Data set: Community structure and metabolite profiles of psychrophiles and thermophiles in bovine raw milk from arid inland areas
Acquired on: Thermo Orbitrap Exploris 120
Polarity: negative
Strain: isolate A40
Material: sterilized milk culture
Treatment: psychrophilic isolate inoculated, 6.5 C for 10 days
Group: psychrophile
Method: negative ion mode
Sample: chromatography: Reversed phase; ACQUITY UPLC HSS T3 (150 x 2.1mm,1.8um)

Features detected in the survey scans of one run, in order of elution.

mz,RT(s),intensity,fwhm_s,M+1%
761.403,378,3.2e4,2,-
232.925,378,4.6e4,4,-
533.317,378,4.6e4,2,-
729.152,378,4.2e4,3,-
744.556,378,6.1e4,8,-
699.170,378,5.0e4,15,-
464.150,378,4.4e4,6,-
935.204,378,3.4e4,3,-
455.210,379,2.0e5,3,39
471.122,379,1.2e5,3,-
395.267,379,5.0e4,7,-
280.237,379,4.7e4,5,-
146.994,379,4.5e4,3,-
979.759,379,4.4e4,1,-
159.940,379,7.7e4,18,-
165.020,379,6.6e4,4,-
829.583,379,6.3e4,11,-
278.222,379,6.0e4,26,-
138.020,379,5.9e4,19,-
315.230,379,5.5e4,1,-
930.613,379,5.3e4,13,-
876.509,379,5.0e4,2,-
516.127,379,4.5e4,7,-
461.329,379,4.2e4,3,-
741.059,379,1.8e5,2,39
489.256,379,7.4e4,9,-
637.145,379,5.1e4,1,-
581.035,379,4.9e4,3,-
671.084,379,4.9e4,3,-
608.428,379,3.6e4,3,-
130.088,379,1.9e5,173,-
797.091,379,1.8e5,3,36
715.131,379,1.7e5,2,-
450.137,379,1.3e5,27,-
111.020,379,9.3e4,4,-
939.120,379,8.9e4,4,-
923.206,379,7.8e4,12,-
947.471,379,6.7e4,1,-
954.210,379,5.6e4,3,-
137.025,379,5.4e4,2,-
767.545,379,5.3e4,3,-
102.274,379,4.7e4,1,-
930.481,380,1.6e5,2,64
825.086,380,1.4e5,3,-
812.990,380,1.2e5,2,60
758.050,380,7.2e4,2,-
528.322,380,6.3e4,28,-
849.651,380,5.6e4,14,-
935.122,380,4.8e4,2,-
415.323,380,4.6e4,8,-
674.518,380,3.5e4,2,-
847.478,380,8.6e4,11,-
649.144,380,7.5e4,5,-
381.208,380,5.4e4,21,-
850.604,380,5.0e4,2,-
800.548,380,4.9e4,3,-
453.114,380,4.6e4,6,-
840.985,380,4.6e4,2,-
445.243,380,4.2e4,3,-
403.128,380,1.3e5,27,-
655.163,380,7.7e4,11,-
711.486,380,6.1e4,5,-
171.103,380,5.2e4,6,-
627.371,380,4.2e4,4,-
140.987,380,3.9e4,6,-
179.057,381,8.2e4,33,-
693.475,381,6.8e4,4,-
540.078,381,5.9e4,14,-
869.650,381,5.4e4,2,-
303.234,381,5.2e4,11,-
764.584,381,4.1e4,4,-
821.567,381,3.5e4,2,-
393.269,381,4.5e4,3,-
470.997,381,9.0e4,2,-
472.995,381,5.7e4,2,-
404.131,382,4.6e4,2,-
875.671,382,4.5e4,2,-
399.277,382,4.5e4,6,-
138.891,382,3.8e4,3,-
806.164,382,2.1e5,3,35
889.099,382,1.9e5,2,40
861.103,382,1.5e5,3,44
563.338,382,5.8e4,6,-
257.070,382,3.1e4,1,-
779.145,382,1.1e5,2,-
565.350,382,9.2e4,20,-
892.178,382,8.5e4,3,-
713.159,382,7.1e4,3,-
794.550,382,6.2e4,13,-
811.341,382,5.3e4,8,-
589.125,382,1.4e5,44,-
871.188,382,8.3e4,4,-
100.247,382,6.3e4,2,-
151.015,382,6.3e4,26,-
890.199,383,5.1e4,3,-
122.000,383,4.0e4,3,-
730.541,383,3.8e4,3,-
153.869,383,1.3e5,41,-
491.180,383,1.0e5,3,-
313.240,383,5.2e4,8,-
